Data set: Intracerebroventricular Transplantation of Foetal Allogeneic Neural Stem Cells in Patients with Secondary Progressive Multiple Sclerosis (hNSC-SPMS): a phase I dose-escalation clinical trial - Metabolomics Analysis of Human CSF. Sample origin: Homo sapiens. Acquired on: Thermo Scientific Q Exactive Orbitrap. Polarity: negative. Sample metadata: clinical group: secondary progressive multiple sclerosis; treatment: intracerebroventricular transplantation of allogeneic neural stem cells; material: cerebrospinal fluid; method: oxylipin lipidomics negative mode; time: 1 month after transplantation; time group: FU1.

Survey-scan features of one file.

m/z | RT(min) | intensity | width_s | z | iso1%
257.000 | 0.04 | 2.1e4 | 4 | - | -
125.899 | 0.05 | 3.0e4 | 11 | - | -
287.942 | 0.05 | 2.4e4 | 5 | - | -
252.136 | 0.06 | 2.5e4 | 2 | - | -
346.057 | 0.06 | 2.2e4 | 3 | - | -
275.152 | 0.07 | 2.2e4 | 2 | - | -
138.030 | 0.07 | 2.1e4 | 3 | - | -
256.131 | 0.08 | 2.9e4 | 18 | - | -
213.888 | 0.09 | 2.2e4 | 14 | - | -
169.907 | 0.09 | 2.1e4 | 8 | - | -
608.037 | 0.10 | 2.1e4 | 5 | - | -
143.938 | 0.12 | 2.4e4 | 10 | - | -
156.077 | 0.12 | 2.1e4 | 3 | - | -
132.044 | 0.14 | 2.4e4 | 15 | - | -
210.950 | 0.14 | 2.1e4 | 2 | - | -
142.040 | 0.15 | 2.4e4 | 10 | - | -
213.113 | 0.15 | 2.0e4 | 6 | - | -
122.024 | 0.16 | 2.4e4 | 4 | - | -
269.995 | 0.16 | 2.2e4 | 8 | - | -
116.933 | 0.16 | 3.5e4 | 2 | - | -
190.873 | 0.17 | 2.1e4 | 4 | - | -
275.152 | 0.17 | 2.0e4 | 4 | - | -
245.104 | 0.18 | 2.9e4 | 7 | - | -
129.018 | 0.18 | 2.1e4 | 4 | - | -
447.083 | 0.18 | 2.1e4 | 2 | - | -
238.120 | 0.18 | 2.6e4 | 10 | - | -
168.066 | 0.19 | 2.7e4 | 28 | - | -
743.141 | 0.19 | 2.3e4 | 8 | - | -
122.071 | 0.19 | 2.3e4 | 10 | - | -
219.967 | 0.20 | 2.0e4 | 2 | - | -
252.136 | 0.20 | 2.6e4 | 11 | - | -
249.136 | 0.21 | 3.1e4 | 20 | - | -
287.942 | 0.21 | 2.3e4 | 4 | - | -
323.885 | 0.21 | 2.2e4 | 3 | - | -
108.055 | 0.21 | 2.0e4 | 4 | - | -
266.151 | 0.22 | 2.1e4 | 6 | - | -
355.945 | 0.22 | 2.2e4 | 9 | - | -
195.810 | 0.24 | 2.8e4 | 7 | - | -
223.120 | 0.24 | 2.4e4 | 10 | - | -
169.907 | 0.24 | 2.0e4 | 6 | - | -
232.120 | 0.25 | 2.2e4 | 2 | - | -
195.088 | 0.25 | 2.1e4 | 6 | - | -
141.912 | 0.26 | 2.7e4 | 11 | - | -
269.995 | 0.26 | 2.5e4 | 6 | - | -
250.120 | 0.26 | 2.3e4 | 6 | - | -
141.055 | 0.26 | 2.2e4 | 6 | - | -
199.108 | 0.29 | 2.2e4 | 10 | - | -
129.018 | 0.30 | 2.3e4 | 8 | - | -
181.061 | 0.30 | 2.2e4 | 9 | - | -
216.853 | 0.30 | 2.1e4 | 3 | - | -
571.112 | 0.30 | 2.6e4 | 6 | - | -
205.098 | 0.30 | 2.5e4 | 6 | - | -
175.087 | 0.30 | 2.0e4 | 3 | - | -
297.901 | 0.32 | 2.3e4 | 5 | - | -
252.136 | 0.32 | 2.2e4 | 2 | - | -
290.940 | 0.32 | 2.5e4 | 13 | - | -
229.144 | 0.32 | 2.2e4 | 2 | - | -
316.075 | 0.33 | 2.4e4 | 8 | - | -
243.125 | 0.33 | 2.8e4 | 20 | - | -
213.124 | 0.33 | 2.7e4 | 2 | - | -
299.979 | 0.33 | 2.4e4 | 11 | - | -
355.945 | 0.33 | 2.2e4 | 3 | - | -
211.908 | 0.33 | 2.1e4 | 2 | - | -
215.053 | 0.34 | 3.5e4 | 29 | - | -
261.136 | 0.34 | 2.9e4 | 17 | - | -
170.082 | 0.34 | 2.7e4 | 15 | - | -
141.055 | 0.34 | 2.2e4 | 6 | - | -
447.065 | 0.35 | 2.6e4 | 12 | - | -
256.121 | 0.35 | 2.5e4 | 3 | - | -
232.989 | 0.35 | 2.1e4 | 5 | - | -
251.115 | 0.36 | 3.0e4 | 20 | - | -
213.088 | 0.36 | 2.7e4 | 10 | - | -
263.115 | 0.36 | 2.2e4 | 4 | - | -
107.043 | 0.37 | 9.6e4 | 19 | - | -
160.062 | 0.37 | 2.4e4 | 8 | - | -
209.068 | 0.37 | 2.4e4 | 5 | - | -
149.054 | 0.38 | 2.7e4 | 9 | - | -
243.100 | 0.38 | 2.5e4 | 6 | - | -
257.959 | 0.38 | 2.2e4 | 3 | - | -
140.034 | 0.38 | 2.0e4 | 2 | - | -
179.057 | 0.39 | 6.9e4 | 9 | - | -
172.051 | 0.39 | 4.6e4 | 11 | - | -
190.062 | 0.39 | 4.5e4 | 11 | - | -
203.057 | 0.39 | 3.7e4 | 8 | - | -
242.055 | 0.39 | 3.0e4 | 10 | - | -
208.073 | 0.39 | 2.9e4 | 9 | - | -
200.094 | 0.39 | 2.7e4 | 10 | - | -
159.030 | 0.39 | 2.6e4 | 5 | - | -
241.084 | 0.39 | 2.5e4 | 7 | - | -
212.094 | 0.39 | 2.5e4 | 9 | - | -
180.041 | 0.39 | 2.4e4 | 6 | - | -
181.072 | 0.39 | 2.4e4 | 9 | - | -
132.019 | 0.39 | 2.4e4 | 4 | - | -
129.045 | 0.39 | 2.3e4 | 12 | - | -
258.100 | 0.39 | 2.2e4 | 6 | - | -
119.024 | 0.39 | 1.1e5 | 11 | - | -
199.062 | 0.39 | 4.0e4 | 10 | - | -
230.105 | 0.39 | 4.0e4 | 18 | - | -
163.051 | 0.39 | 3.5e4 | 12 | - | -
151.070 | 0.39 | 2.9e4 | 29 | - | -
218.068 | 0.39 | 2.7e4 | 5 | - | -
170.056 | 0.39 | 2.3e4 | 5 | - | -
234.100 | 0.39 | 2.3e4 | 5 | - | -
139.062 | 0.39 | 2.2e4 | 5 | - | -
223.084 | 0.39 | 2.2e4 | 4 | - | -
135.030 | 0.39 | 2.1e4 | 5 | - | -
122.035 | 0.40 | 3.0e5 | 12 | - | -
134.035 | 0.40 | 2.9e5 | 13 | 1 | 7
145.051 | 0.40 | 2.0e5 | 10 | - | -
121.051 | 0.40 | 1.7e5 | 16 | - | -
152.046 | 0.40 | 1.0e5 | 12 | - | -
201.078 | 0.40 | 7.0e4 | 13 | - | -
193.073 | 0.40 | 6.5e4 | 10 | - | -
176.046 | 0.40 | 5.4e4 | 9 | - | -
135.019 | 0.40 | 3.7e4 | 9 | - | -
194.057 | 0.40 | 3.1e4 | 6 | - | -
244.084 | 0.40 | 2.7e4 | 5 | - | -
115.029 | 0.40 | 2.6e4 | 5 | - | -
184.062 | 0.40 | 2.5e4 | 8 | - | -
260.116 | 0.40 | 2.5e4 | 11 | - | -
162.078 | 0.40 | 2.3e4 | 7 | - | -
176.057 | 0.40 | 2.0e4 | 5 | - | -
110.035 | 0.41 | 1.4e5 | 21 | - | -
137.035 | 0.41 | 1.3e5 | 11 | - | -
118.040 | 0.41 | 1.2e5 | 14 | - | -
166.061 | 0.41 | 1.1e5 | 14 | - | -
111.019 | 0.41 | 9.9e4 | 13 | - | -
187.062 | 0.41 | 9.3e4 | 10 | - | -
178.062 | 0.41 | 8.7e4 | 11 | - | -
144.056 | 0.41 | 8.6e4 | 22 | - | -
150.030 | 0.41 | 7.2e4 | 9 | - | -
191.057 | 0.41 | 6.7e4 | 9 | - | -
138.030 | 0.41 | 5.9e4 | 9 | - | -
126.030 | 0.41 | 5.7e4 | 12 | - | -
142.040 | 0.41 | 5.0e4 | 11 | - | -
190.073 | 0.41 | 4.8e4 | 10 | - | -
149.035 | 0.41 | 4.7e4 | 11 | - | -
151.062 | 0.41 | 4.6e4 | 19 | - | -
214.073 | 0.41 | 4.5e4 | 9 | - | -
228.089 | 0.41 | 4.0e4 | 12 | - | -
135.067 | 0.41 | 3.3e4 | 22 | - | -
195.088 | 0.41 | 2.8e4 | 13 | - | -
143.938 | 0.41 | 2.8e4 | 13 | - | -
200.057 | 0.41 | 2.7e4 | 7 | - | -
100.932 | 0.41 | 2.3e4 | 3 | - | -
163.062 | 0.41 | 2.5e5 | 11 | - | -
175.062 | 0.41 | 1.5e5 | 11 | - | -
107.035 | 0.41 | 1.4e5 | 15 | - | -
159.067 | 0.41 | 1.3e5 | 22 | - | -
157.051 | 0.41 | 1.3e5 | 12 | - | -
160.051 | 0.41 | 1.2e5 | 10 | - | -
149.046 | 0.41 | 1.1e5 | 11 | - | -
140.046 | 0.41 | 1.0e5 | 12 | - | -
177.078 | 0.41 | 9.8e4 | 19 | - | -
146.035 | 0.41 | 9.0e4 | 11 | - | -
202.073 | 0.41 | 7.2e4 | 9 | - | -
123.019 | 0.41 | 6.7e4 | 11 | - | -
186.078 | 0.41 | 6.1e4 | 17 | - | -
216.089 | 0.41 | 5.8e4 | 11 | - | -
172.062 | 0.41 | 5.7e4 | 11 | - | -
141.030 | 0.41 | 5.6e4 | 9 | - | -
156.056 | 0.41 | 5.1e4 | 14 | - | -
120.019 | 0.41 | 5.0e4 | 12 | - | -
219.089 | 0.41 | 5.0e4 | 19 | - | -
182.057 | 0.41 | 4.0e4 | 9 | - | -
204.089 | 0.41 | 3.9e4 | 11 | - | -
217.073 | 0.41 | 3.9e4 | 10 | - | -
183.067 | 0.41 | 3.7e4 | 11 | - | -
231.089 | 0.41 | 3.7e4 | 13 | - | -
168.041 | 0.41 | 3.6e4 | 9 | - | -
116.034 | 0.41 | 3.5e4 | 23 | - | -
232.084 | 0.41 | 3.4e4 | 7 | - | -
162.030 | 0.41 | 3.4e4 | 8 | - | -
174.077 | 0.41 | 3.2e4 | 24 | - | -
186.067 | 0.41 | 3.1e4 | 8 | - | -
242.105 | 0.41 | 3.1e4 | 12 | - | -
153.030 | 0.41 | 3.0e4 | 9 | - | -
131.043 | 0.41 | 2.9e4 | 10 | - | -
108.056 | 0.41 | 2.7e4 | 10 | - | -
259.999 | 0.41 | 2.7e4 | 17 | - | -
134.894 | 0.41 | 2.7e4 | 5 | - | -
187.928 | 0.41 | 2.7e4 | 27 | - | -
167.046 | 0.41 | 2.7e4 | 9 | - | -
143.035 | 0.41 | 2.6e4 | 6 | - | -
177.041 | 0.41 | 2.5e4 | 5 | - | -
221.068 | 0.41 | 2.5e4 | 4 | - | -
226.073 | 0.41 | 2.4e4 | 5 | - | -
230.068 | 0.41 | 2.3e4 | 2 | - | -
255.100 | 0.41 | 2.1e4 | 5 | - | -
136.051 | 0.42 | 2.9e5 | 15 | 1 | 7
119.034 | 0.42 | 1.8e5 | 9 | - | -
131.035 | 0.42 | 1.7e5 | 23 | - | -
147.067 | 0.42 | 1.3e5 | 17 | - | -
171.067 | 0.42 | 1.3e5 | 14 | - | -
189.078 | 0.42 | 1.1e5 | 16 | - | -
164.046 | 0.42 | 1.1e5 | 9 | - | -
224.032 | 0.42 | 7.1e4 | 3 | - | -
173.046 | 0.42 | 6.9e4 | 10 | - | -
205.073 | 0.42 | 6.8e4 | 9 | - | -
158.035 | 0.42 | 4.0e4 | 10 | - | -
